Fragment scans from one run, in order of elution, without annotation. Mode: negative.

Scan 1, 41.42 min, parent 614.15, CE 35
strong (>30%): 336.44 557.45 567.91 590.92
medium (5-30%): 393.22 530.62 554.44 568.76 597.90 613.84

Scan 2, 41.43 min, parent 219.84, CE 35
strong (>30%): 201.09 201.98
medium (5-30%): 203.18 204.73
weak (<5%): 219.91

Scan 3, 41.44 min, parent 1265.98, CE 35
strong (>30%): 1006.38 1106.34

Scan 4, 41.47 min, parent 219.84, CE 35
strong (>30%): 201.10 201.97
medium (5-30%): 175.16

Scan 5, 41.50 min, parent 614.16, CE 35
strong (>30%): 546.05 567.85 595.84
medium (5-30%): 224.69 337.90 507.85 523.84 560.39 563.60 569.76 578.75 586.65 594.95

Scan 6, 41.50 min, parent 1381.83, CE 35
strong (>30%): 1020.38

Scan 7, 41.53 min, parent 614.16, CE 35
strong (>30%): 551.38 568.09 569.98 573.87 591.46 595.70 596.55 605.37 606.07
medium (5-30%): 534.58 593.87 597.26 599.50

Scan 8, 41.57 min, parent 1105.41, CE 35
strong (>30%): 1085.95

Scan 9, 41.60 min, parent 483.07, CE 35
strong (>30%): 437.04 439.07 446.61 459.31 465.02 473.68 483.30
medium (5-30%): 392.85 393.50 441.32 447.34 464.25 465.93 468.03

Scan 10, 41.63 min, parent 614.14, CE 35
strong (>30%): 495.91 551.15 555.96 568.04 569.76 592.80 594.22 595.80 598.80 605.65
medium (5-30%): 544.44 571.11 598.08 611.53

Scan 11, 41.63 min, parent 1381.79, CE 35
strong (>30%): 1293.11

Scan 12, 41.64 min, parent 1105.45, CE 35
strong (>30%): 1085.97
medium (5-30%): 794.05 864.22 1088.18

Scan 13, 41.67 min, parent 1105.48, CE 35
strong (>30%): 1087.72

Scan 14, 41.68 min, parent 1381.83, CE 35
strong (>30%): 1345.71 1359.03

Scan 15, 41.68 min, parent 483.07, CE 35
strong (>30%): 339.35 421.87 436.98 464.50
medium (5-30%): 381.93 398.17 401.03 415.37 419.21 428.02 438.84 442.16 449.89 473.73

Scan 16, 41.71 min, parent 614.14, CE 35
strong (>30%): 526.08 568.13 570.10 570.97 577.56 591.82 595.93 596.83

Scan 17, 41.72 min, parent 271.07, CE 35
strong (>30%): 225.09
medium (5-30%): 211.02 227.13 253.05

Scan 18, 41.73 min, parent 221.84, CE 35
strong (>30%): 203.06 203.93
medium (5-30%): 175.94 177.66 179.13 201.07
weak (<5%): 185.92

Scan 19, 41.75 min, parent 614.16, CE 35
strong (>30%): 593.27 595.87 596.64
medium (5-30%): 390.92 484.23 523.97 530.08 545.91 567.89 585.43 604.85

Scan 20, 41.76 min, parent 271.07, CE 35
strong (>30%): 225.02
medium (5-30%): 226.93 252.95

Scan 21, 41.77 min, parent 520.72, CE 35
strong (>30%): 503.13
medium (5-30%): 265.14 393.04 424.72 446.31 451.73 453.23 457.05 473.53 474.60 476.11 503.81 505.75 521.10

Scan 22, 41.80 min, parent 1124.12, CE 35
strong (>30%): 1101.99
medium (5-30%): 1027.42 1047.69 1070.36 1105.47

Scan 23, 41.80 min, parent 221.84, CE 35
strong (>30%): 203.22 203.89
medium (5-30%): 177.28 222.08
weak (<5%): 176.13

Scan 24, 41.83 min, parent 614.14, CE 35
strong (>30%): 567.94 570.61 578.80 596.75
medium (5-30%): 398.15 517.65 540.92 545.97 571.74 589.38 590.88 595.72 599.88 604.99

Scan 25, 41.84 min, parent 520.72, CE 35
strong (>30%): 474.13 502.68
medium (5-30%): 242.80 347.28 378.28 429.36 435.01 435.82 452.93 457.06 476.96 503.95 511.59
weak (<5%): 517.88

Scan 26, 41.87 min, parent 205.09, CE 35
strong (>30%): 187.04

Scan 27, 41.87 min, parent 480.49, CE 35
strong (>30%): 406.86 433.34 434.09 435.03 436.08 461.92 463.00 471.42 472.21
medium (5-30%): 378.89 418.14 443.97 453.06 457.71

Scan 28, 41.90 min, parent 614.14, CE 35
strong (>30%): 499.34 520.08 552.88 568.46 570.94 577.57 595.58 614.27
medium (5-30%): 381.14 512.07 522.06 525.65 526.37 567.78

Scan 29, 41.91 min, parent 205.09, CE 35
strong (>30%): 187.03

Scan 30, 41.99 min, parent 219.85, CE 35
strong (>30%): 201.06 201.96
weak (<5%): 219.97

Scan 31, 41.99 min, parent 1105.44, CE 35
strong (>30%): 1086.92 1105.04
medium (5-30%): 1068.26

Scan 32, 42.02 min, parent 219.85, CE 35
strong (>30%): 201.13 202.02
medium (5-30%): 203.21

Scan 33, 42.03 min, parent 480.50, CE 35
strong (>30%): 393.02 412.06 433.58 434.44 435.24 444.25 448.58 462.21 462.99 465.34
medium (5-30%): 178.08 282.24 384.02 396.94

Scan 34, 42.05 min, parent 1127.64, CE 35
strong (>30%): 1025.65 1074.63 1103.95 1105.35
medium (5-30%): 1092.10 1109.36

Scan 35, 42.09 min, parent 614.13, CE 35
strong (>30%): 509.35 525.55 567.76 569.78 577.60 595.78 605.56
medium (5-30%): 468.48 558.86 570.54 583.59 595.10 597.06 604.38

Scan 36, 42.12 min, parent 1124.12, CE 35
strong (>30%): 877.47 1081.54

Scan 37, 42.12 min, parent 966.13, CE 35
strong (>30%): 806.18 873.64 898.97 920.68 943.13 958.70 966.03
medium (5-30%): 764.76 919.72

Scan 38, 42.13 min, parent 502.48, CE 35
strong (>30%): 439.99 455.89 456.99 459.04 485.00
medium (5-30%): 241.15 407.33 416.88 449.42 457.90 466.16 466.96 483.79 493.18

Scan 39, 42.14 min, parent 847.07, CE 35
strong (>30%): 829.12
medium (5-30%): 679.82 780.47 790.56 800.22 808.95 838.19 847.18

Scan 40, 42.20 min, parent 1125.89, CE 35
strong (>30%): 793.26 1084.99 1093.59 1103.93
medium (5-30%): 1079.52 1089.55

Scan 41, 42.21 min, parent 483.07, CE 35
strong (>30%): 396.12 436.71 464.91 482.76
medium (5-30%): 263.25 273.27 327.15 350.25 407.14 423.18 437.57 455.49 467.89 473.57

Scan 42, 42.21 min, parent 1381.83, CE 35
strong (>30%): 1337.57 1352.27

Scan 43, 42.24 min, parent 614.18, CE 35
strong (>30%): 567.85
medium (5-30%): 453.25 551.28 578.58 585.98 595.88

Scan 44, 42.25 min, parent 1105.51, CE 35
strong (>30%): 1105.66
medium (5-30%): 1086.10

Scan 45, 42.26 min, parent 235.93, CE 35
strong (>30%): 145.86
medium (5-30%): 191.18 192.07 217.30
weak (<5%): 101.76 217.94

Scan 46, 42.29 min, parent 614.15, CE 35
strong (>30%): 578.16 596.22 605.79
medium (5-30%): 505.94 567.82 585.64 590.58 600.05 613.81
weak (<5%): 540.13

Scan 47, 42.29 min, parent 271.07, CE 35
strong (>30%): 225.05
medium (5-30%): 253.00

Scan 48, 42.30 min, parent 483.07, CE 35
strong (>30%): 310.95 409.14 422.30 436.98 465.00 482.70
medium (5-30%): 208.04 269.23 334.15 339.03 344.98 439.03 439.87 450.99

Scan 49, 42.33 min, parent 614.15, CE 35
strong (>30%): 507.81 517.54 554.71 567.79 569.98 582.99 585.82 597.01
medium (5-30%): 241.32 570.76 596.32

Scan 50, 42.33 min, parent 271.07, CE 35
strong (>30%): 225.03
medium (5-30%): 253.01

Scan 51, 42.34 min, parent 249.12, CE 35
strong (>30%): 231.03
medium (5-30%): 92.91 187.16 204.90 210.86 212.96
weak (<5%): 229.30

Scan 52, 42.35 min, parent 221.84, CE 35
strong (>30%): 203.13 203.94
medium (5-30%): 136.93 175.94 178.08 206.03

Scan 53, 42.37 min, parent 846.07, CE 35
strong (>30%): 705.91 736.54 746.53 777.82 809.86 822.96 825.99 837.71 838.45
medium (5-30%): 730.27 802.70 815.46 827.91 831.29

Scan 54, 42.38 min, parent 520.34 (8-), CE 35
strong (>30%): 452.90 473.38 502.12 1743.14
medium (5-30%): 325.19 432.04 440.02 446.97 452.24 474.95 476.94 482.44 484.22 490.71

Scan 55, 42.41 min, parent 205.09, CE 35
strong (>30%): 187.08

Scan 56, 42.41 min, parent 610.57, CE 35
strong (>30%): 301.24 302.05 446.12 545.68 553.07 564.01 610.61
medium (5-30%): 254.15 527.19 528.86 566.94 574.18 587.34 592.89

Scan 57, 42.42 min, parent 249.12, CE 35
strong (>30%): 231.05
medium (5-30%): 187.03 213.00
weak (<5%): 171.19

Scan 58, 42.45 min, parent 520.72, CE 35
strong (>30%): 344.09 474.99 476.89 493.01 503.17 504.98 520.95
medium (5-30%): 179.22 391.36 464.06 477.60 484.24 502.25 511.90

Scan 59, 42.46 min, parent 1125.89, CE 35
strong (>30%): 1080.32 1084.16 1107.70

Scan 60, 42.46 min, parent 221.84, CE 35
strong (>30%): 203.89
medium (5-30%): 175.74 178.50 201.17 203.07 221.81
weak (<5%): 161.14

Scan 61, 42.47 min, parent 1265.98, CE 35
strong (>30%): 1106.02
medium (5-30%): 906.03 1206.06 1226.56 1247.54 1266.19

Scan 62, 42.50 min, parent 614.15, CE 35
strong (>30%): 524.75 567.58 585.80 592.03 595.96
medium (5-30%): 426.00 426.97 496.45 524.03 532.69 591.04 597.16 599.00 613.86

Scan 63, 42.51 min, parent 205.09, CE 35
strong (>30%): 187.03

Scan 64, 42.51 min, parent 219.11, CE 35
strong (>30%): 201.13
medium (5-30%): 172.99 201.98
weak (<5%): 175.10

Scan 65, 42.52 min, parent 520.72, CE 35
strong (>30%): 261.97 372.24 373.19 425.07 474.09 474.90 476.91 482.13 493.30 501.02 519.01
medium (5-30%): 448.34 451.78 502.99

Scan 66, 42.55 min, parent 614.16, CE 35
strong (>30%): 434.92 517.76 567.90 572.66 582.89 597.00 604.91 606.15
medium (5-30%): 369.37 386.26 422.38 441.14 547.18 569.30

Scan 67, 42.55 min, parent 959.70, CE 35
strong (>30%): 937.06 941.65
medium (5-30%): 671.91 872.87 914.04 940.52

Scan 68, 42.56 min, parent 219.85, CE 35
strong (>30%): 201.08 201.98
weak (<5%): 175.01 203.02

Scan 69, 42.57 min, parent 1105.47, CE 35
strong (>30%): 469.35 944.71 1033.34 1086.39 1097.60
medium (5-30%): 590.34 1083.99 1085.65

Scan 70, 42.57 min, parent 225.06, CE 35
strong (>30%): 207.11
medium (5-30%): 209.13

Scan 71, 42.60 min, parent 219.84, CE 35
strong (>30%): 201.10 201.95
weak (<5%): 174.94 203.10

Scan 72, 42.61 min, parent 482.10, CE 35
strong (>30%): 430.07 436.03 463.82
medium (5-30%): 386.15 388.13 392.98 414.05 419.19 423.31 425.55 436.93 437.99 447.37 451.99

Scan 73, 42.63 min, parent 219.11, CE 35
strong (>30%): 201.08
medium (5-30%): 175.04 201.85
weak (<5%): 172.98

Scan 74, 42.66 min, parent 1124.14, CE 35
strong (>30%): 1106.54
medium (5-30%): 514.26

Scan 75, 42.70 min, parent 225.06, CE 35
strong (>30%): 207.04
medium (5-30%): 208.97

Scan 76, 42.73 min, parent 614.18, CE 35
strong (>30%): 567.76 569.84 592.34 595.85
medium (5-30%): 439.76 500.74 516.92 529.99 540.13 586.06 601.56 604.55

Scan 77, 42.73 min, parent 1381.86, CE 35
strong (>30%): 883.80

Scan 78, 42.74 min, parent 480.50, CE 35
strong (>30%): 250.08 332.04 433.85 434.88 435.61 444.00 462.36
medium (5-30%): 308.15 406.35 412.27 413.02 419.32 437.12 463.25

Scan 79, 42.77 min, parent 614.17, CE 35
strong (>30%): 545.67 567.73 569.25 578.62 595.35 596.10
medium (5-30%): 502.22 522.19 529.99 551.30 570.99 573.05 604.65 613.99

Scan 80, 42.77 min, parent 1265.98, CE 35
strong (>30%): 1005.96

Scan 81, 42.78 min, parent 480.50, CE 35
strong (>30%): 434.08 442.20 463.09
medium (5-30%): 271.35 381.43 384.14 401.45 424.10 444.25 449.46 452.80 462.02 470.97 478.90

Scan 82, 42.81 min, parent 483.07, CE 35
strong (>30%): 336.89 415.04 426.60 436.77 437.47 438.80 447.19 465.11
medium (5-30%): 299.14 385.30 387.36 439.81 467.15 483.14

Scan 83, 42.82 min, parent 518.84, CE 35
strong (>30%): 169.05 263.12 360.32 419.02 447.75 475.01 497.38 500.42 501.09 516.21 518.96
medium (5-30%): 242.97 422.20 509.42

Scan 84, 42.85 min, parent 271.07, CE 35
strong (>30%): 225.12 252.91

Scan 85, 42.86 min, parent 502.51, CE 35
strong (>30%): 422.05 456.23 457.13 483.79 485.14
medium (5-30%): 310.97 375.10 406.22 428.90 441.24 463.99 466.26 474.74 493.45

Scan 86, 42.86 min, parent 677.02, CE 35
strong (>30%): 630.84 632.63 633.98 647.33 658.77 669.15
medium (5-30%): 360.14 399.51 402.88 564.30 580.83 644.77 654.10 660.09

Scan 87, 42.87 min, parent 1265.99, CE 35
strong (>30%): 1106.03
medium (5-30%): 893.93 1006.03

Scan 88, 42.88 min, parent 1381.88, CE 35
strong (>30%): 1209.89

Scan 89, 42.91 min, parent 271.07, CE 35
strong (>30%): 225.05
medium (5-30%): 227.14 252.96

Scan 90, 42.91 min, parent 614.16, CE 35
strong (>30%): 539.21 553.72 570.91 572.97 579.00 586.65 596.06
medium (5-30%): 411.19 429.36 607.18 614.01
weak (<5%): 551.11

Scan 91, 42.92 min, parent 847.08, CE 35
strong (>30%): 764.60 783.18 799.62 800.64 815.13 827.98 831.46 832.63 847.18
medium (5-30%): 778.51 805.96

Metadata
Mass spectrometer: LTQ-FT (Thermo Fisher Scientific)
Run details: blank injection
Title: LC-MS analysis of parsley
Repository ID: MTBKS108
